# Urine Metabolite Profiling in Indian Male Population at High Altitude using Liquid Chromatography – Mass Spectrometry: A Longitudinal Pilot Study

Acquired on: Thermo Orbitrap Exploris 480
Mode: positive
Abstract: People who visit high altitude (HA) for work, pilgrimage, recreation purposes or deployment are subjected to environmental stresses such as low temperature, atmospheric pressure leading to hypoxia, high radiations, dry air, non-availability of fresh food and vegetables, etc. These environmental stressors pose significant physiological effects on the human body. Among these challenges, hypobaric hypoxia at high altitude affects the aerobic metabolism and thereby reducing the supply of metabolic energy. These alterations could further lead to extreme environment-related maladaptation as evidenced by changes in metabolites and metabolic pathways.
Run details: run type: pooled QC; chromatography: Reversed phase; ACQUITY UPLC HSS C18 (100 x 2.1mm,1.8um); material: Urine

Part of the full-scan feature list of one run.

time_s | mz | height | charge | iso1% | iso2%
299 | 334.113 | 3.2e6 | - | - | -
299 | 171.102 | 3.1e6 | - | - | -
299 | 318.101 | 3.0e6 | - | - | -
299 | 184.097 | 2.8e6 | - | - | -
299 | 244.064 | 2.7e6 | - | - | -
299 | 348.238 | 2.5e6 | - | - | -
300 | 333.116 | 1.1e7 | - | - | -
300 | 328.160 | 5.7e6 | - | - | -
300 | 214.053 | 4.5e6 | - | - | -
300 | 187.097 | 4.3e6 | - | - | -
300 | 166.086 | 3.8e6 | - | - | -
300 | 338.127 | 3.8e6 | - | - | -
300 | 1153.541 | 3.7e6 | 3 | 272 | -
300 | 357.177 | 3.7e6 | - | - | -
300 | 396.177 | 2.7e6 | - | - | -
300 | 303.101 | 2.6e6 | - | - | -
300 | 352.160 | 2.5e6 | - | - | -
301 | 366.140 | 1.9e7 | 1 | 18 | -
301 | 241.118 | 1.2e7 | - | - | -
301 | 165.091 | 9.5e6 | - | - | -
301 | 316.212 | 9.3e6 | - | - | -
301 | 232.118 | 6.7e6 | - | - | -
301 | 254.103 | 6.2e6 | - | - | -
301 | 259.165 | 5.8e6 | - | - | -
301 | 179.074 | 4.6e6 | - | - | -
301 | 270.080 | 4.1e6 | - | - | -
301 | 376.124 | 3.8e6 | - | - | -
301 | 419.155 | 3.2e6 | - | - | -
301 | 227.139 | 3.2e6 | - | - | -
301 | 243.123 | 3.1e6 | - | - | -
301 | 247.167 | 3.1e6 | - | - | -
301 | 286.111 | 3.1e6 | - | - | -
301 | 371.095 | 3.1e6 | - | - | -
301 | 269.139 | 3.0e6 | - | - | -
301 | 438.197 | 2.7e6 | - | - | -
301 | 251.128 | 2.6e6 | - | - | -
301 | 1073.989 | 2.4e6 | - | - | -
302 | 313.140 | 2.0e7 | - | - | -
302 | 314.196 | 2.0e7 | - | - | -
302 | 202.048 | 1.9e7 | 1 | 9 | -
302 | 118.065 | 1.5e7 | 1 | 10 | -
302 | 278.106 | 1.3e7 | - | - | -
302 | 282.145 | 9.9e6 | - | - | -
302 | 166.123 | 9.3e6 | - | - | -
302 | 576.129 | 9.1e6 | - | - | -
302 | 300.144 | 8.9e6 | - | - | -
302 | 283.129 | 7.9e6 | - | - | -
302 | 392.119 | 7.1e6 | - | - | -
302 | 134.060 | 6.6e6 | - | - | -
302 | 173.081 | 6.0e6 | - | - | -
302 | 410.237 | 5.6e6 | - | - | -
302 | 396.187 | 4.3e6 | 1 | 22 | -
302 | 242.048 | 4.2e6 | - | - | -
302 | 289.176 | 4.2e6 | - | - | -
302 | 155.070 | 4.0e6 | - | - | -
302 | 363.165 | 3.7e6 | - | - | -
302 | 413.043 | 3.6e6 | - | - | -
302 | 234.170 | 2.9e6 | - | - | -
302 | 418.171 | 2.7e6 | - | - | -
302 | 397.071 | 2.6e6 | - | - | -
303 | 394.171 | 2.2e7 | 1 | 19 | -
303 | 250.111 | 1.3e7 | - | - | -
303 | 398.202 | 7.3e6 | 1 | 19 | -
303 | 277.118 | 7.2e6 | - | - | -
303 | 123.044 | 6.9e6 | - | - | -
303 | 303.155 | 6.0e6 | - | - | -
303 | 247.108 | 5.7e6 | - | - | -
303 | 391.162 | 5.1e6 | - | - | -
303 | 272.093 | 5.0e6 | - | - | -
303 | 404.156 | 4.3e6 | - | - | -
303 | 443.166 | 4.2e6 | - | - | -
303 | 245.084 | 2.9e6 | - | - | -
303 | 163.075 | 2.7e6 | - | - | -
303 | 366.130 | 2.6e6 | - | - | -
303 | 434.166 | 2.6e6 | - | - | -
303 | 273.127 | 2.5e6 | - | - | -
303 | 319.103 | 2.4e6 | - | - | -
304 | 164.038 | 1.7e7 | - | - | -
304 | 122.060 | 1.1e7 | - | - | -
304 | 290.196 | 1.0e7 | 1 | 15 | -
304 | 310.165 | 9.9e6 | - | - | -
304 | 436.145 | 9.0e6 | - | - | -
304 | 294.137 | 8.3e6 | - | - | -
304 | 122.027 | 5.3e6 | - | - | -
304 | 306.137 | 5.2e6 | - | - | -
304 | 551.235 | 5.1e6 | - | - | -
304 | 304.122 | 4.7e6 | - | - | -
304 | 428.192 | 4.7e6 | - | - | -
304 | 457.182 | 4.7e6 | - | - | -
304 | 317.207 | 4.6e6 | - | - | -
304 | 325.126 | 4.2e6 | - | - | -
304 | 359.073 | 4.2e6 | - | - | -
304 | 249.112 | 4.0e6 | - | - | -
304 | 151.075 | 3.8e6 | - | - | -
304 | 260.059 | 3.7e6 | - | - | -
304 | 302.124 | 3.4e6 | - | - | -
304 | 180.071 | 3.3e6 | - | - | -
304 | 149.060 | 3.0e6 | - | - | -
304 | 255.134 | 2.9e6 | - | - | -
305 | 267.123 | 2.3e7 | 1 | 14 | -
305 | 344.207 | 1.6e7 | 1 | 21 | -
305 | 159.102 | 1.2e7 | - | - | -
305 | 320.171 | 1.0e7 | - | - | -
305 | 285.133 | 9.8e6 | - | - | -
305 | 357.116 | 7.7e6 | - | - | -
305 | 332.134 | 7.6e6 | - | - | -
305 | 335.134 | 7.6e6 | - | - | -
305 | 400.124 | 5.8e6 | - | - | -
305 | 237.123 | 5.7e6 | - | - | -
305 | 437.177 | 5.7e6 | 1 | 30 | -
305 | 280.191 | 5.4e6 | - | - | -
305 | 456.223 | 5.3e6 | - | - | -
305 | 308.116 | 5.0e6 | - | - | -
305 | 141.091 | 5.0e6 | - | - | -
305 | 209.117 | 4.2e6 | - | - | -
305 | 263.095 | 3.8e6 | - | - | -
305 | 224.092 | 3.7e6 | - | - | -
305 | 207.102 | 3.5e6 | - | - | -
305 | 330.191 | 3.5e6 | - | - | -
305 | 253.144 | 3.3e6 | - | - | -
305 | 123.080 | 3.3e6 | - | - | -
305 | 167.070 | 3.3e6 | - | - | -
305 | 174.055 | 3.2e6 | - | - | -
305 | 352.150 | 3.1e6 | - | - | -
305 | 199.097 | 3.1e6 | - | - | -
305 | 262.074 | 2.9e6 | - | - | -
305 | 290.106 | 2.7e6 | - | - | -
305 | 237.149 | 2.6e6 | - | - | -
305 | 464.213 | 2.5e6 | - | - | -
305 | 578.187 | 7.3e6 | - | - | -
305 | 144.102 | 5.0e6 | - | - | -
305 | 190.107 | 4.0e6 | - | - | -
305 | 422.202 | 2.9e6 | - | - | -
306 | 206.085 | 2.1e7 | - | - | -
306 | 418.135 | 1.5e7 | 1 | 18 | -
306 | 188.074 | 1.3e7 | - | - | -
306 | 269.113 | 1.0e7 | - | - | -
306 | 199.144 | 7.9e6 | - | - | -
306 | 191.107 | 7.5e6 | - | - | -
306 | 200.128 | 7.3e6 | - | - | -
306 | 218.139 | 5.9e6 | - | - | -
306 | 317.123 | 5.6e6 | - | - | -
306 | 261.079 | 5.2e6 | - | - | -
306 | 244.154 | 4.6e6 | - | - | -
306 | 202.071 | 4.2e6 | - | - | -
306 | 166.050 | 4.1e6 | - | - | -
306 | 358.114 | 4.1e6 | - | - | -
306 | 369.082 | 3.9e6 | - | - | -
306 | 148.039 | 3.8e6 | - | - | -
306 | 328.103 | 3.3e6 | - | - | -
306 | 207.065 | 3.3e6 | - | - | -
306 | 169.170 | 3.0e6 | - | - | -
306 | 262.144 | 2.7e6 | - | - | -
306 | 410.156 | 2.7e6 | - | - | -
306 | 408.151 | 2.7e6 | - | - | -
306 | 172.097 | 2.5e6 | - | - | -
307 | 545.137 | 1.9e7 | 1 | 20 | 8
307 | 342.191 | 1.8e7 | 1 | 22 | -
307 | 174.149 | 1.8e7 | - | - | -
307 | 182.081 | 8.1e6 | - | - | -
307 | 320.116 | 3.7e6 | - | - | -
307 | 283.140 | 3.6e6 | - | - | -
307 | 466.229 | 3.2e6 | - | - | -
307 | 390.195 | 2.9e6 | - | - | -
307 | 339.108 | 2.7e6 | - | - | -
307 | 100.039 | 2.5e6 | - | - | -
308 | 344.134 | 5.4e6 | - | - | -
308 | 441.151 | 5.3e6 | - | - | -
308 | 170.060 | 5.0e6 | - | - | -
308 | 203.082 | 3.5e6 | - | - | -
308 | 119.086 | 3.3e6 | - | - | -
308 | 179.070 | 3.0e6 | - | - | -
308 | 217.159 | 2.6e6 | - | - | -
308 | 340.160 | 2.5e6 | - | - | -
309 | 329.207 | 1.7e7 | - | - | -
309 | 409.164 | 1.4e7 | 1 | 25 | -
309 | 195.088 | 1.0e7 | - | - | -
309 | 129.066 | 9.8e6 | - | - | -
309 | 279.101 | 9.0e6 | - | - | -
309 | 225.123 | 7.0e6 | - | - | -
309 | 244.131 | 6.2e6 | - | - | -
309 | 305.124 | 5.7e6 | - | - | -
309 | 144.081 | 5.5e6 | - | - | -
309 | 566.227 | 5.5e6 | 1 | 21 | -
309 | 230.102 | 4.3e6 | - | - | -
309 | 356.193 | 4.2e6 | - | - | -
309 | 401.203 | 4.2e6 | - | - | -
309 | 344.182 | 3.6e6 | - | - | -
309 | 360.177 | 2.8e6 | - | - | -
309 | 198.113 | 2.7e6 | - | - | -
309 | 114.091 | 2.6e6 | - | - | -
310 | 217.097 | 2.1e7 | - | - | -
310 | 344.228 | 1.5e7 | - | - | -
310 | 236.165 | 1.2e7 | - | - | -
310 | 300.181 | 1.1e7 | - | - | -
310 | 507.244 | 5.5e6 | - | - | -
310 | 404.228 | 5.0e6 | - | - | -
310 | 327.202 | 4.7e6 | - | - | -
310 | 303.101 | 4.2e6 | - | - | -
310 | 382.191 | 3.8e6 | - | - | -
